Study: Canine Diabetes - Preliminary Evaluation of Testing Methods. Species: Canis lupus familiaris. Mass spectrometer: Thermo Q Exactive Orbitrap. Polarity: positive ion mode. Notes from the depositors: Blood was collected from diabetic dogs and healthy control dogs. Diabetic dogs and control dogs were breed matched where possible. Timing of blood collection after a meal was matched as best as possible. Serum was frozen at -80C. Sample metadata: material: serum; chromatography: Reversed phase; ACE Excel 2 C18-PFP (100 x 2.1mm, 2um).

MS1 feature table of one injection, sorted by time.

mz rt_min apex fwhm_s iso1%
150.0139 0.60 4.9e5 29 -
83.5359 0.60 3.0e5 3 -
97.5337 0.60 3.0e5 3 -
203.0334 0.60 2.5e5 3 -
83.0373 0.60 2.2e5 3 -
99.9688 0.60 1.9e5 3 -
190.0021 0.60 1.8e5 4 -
140.9956 0.61 1.2e6 3 5
163.9647 0.61 1.2e6 3 6
130.9651 0.61 1.1e6 3 -
171.9915 0.61 8.7e5 3 5
111.0202 0.61 6.8e5 3 15
122.0191 0.61 6.8e5 26 -
248.0897 0.61 4.0e5 2 -
139.9877 0.61 3.9e5 3 -
97.9913 0.61 3.7e5 3 -
169.0454 0.61 3.7e5 3 15
132.9980 0.61 3.4e5 3 -
102.5355 0.61 3.3e5 3 -
151.9494 0.61 3.2e5 3 -
167.9630 0.61 3.1e5 3 -
156.0139 0.61 3.1e5 3 14
132.0034 0.61 2.9e5 29 -
118.9839 0.61 2.8e5 3 -
153.9483 0.61 2.3e5 3 -
81.0143 0.61 2.1e5 3 -
100.0243 0.61 1.9e5 3 -
120.9807 0.61 1.2e6 3 -
105.0032 0.61 1.2e6 3 14
148.9757 0.61 1.1e6 4 -
100.0327 0.61 8.3e5 4 -
83.0491 0.61 6.8e5 2 -
149.9525 0.61 6.1e5 3 -
188.9781 0.61 6.0e5 3 -
86.9927 0.61 5.0e5 3 -
125.0597 0.61 3.8e5 2 -
117.9796 0.61 3.7e5 3 -
190.9785 0.61 3.6e5 3 -
125.0233 0.61 3.5e5 1 -
91.0243 0.61 3.3e5 3 -
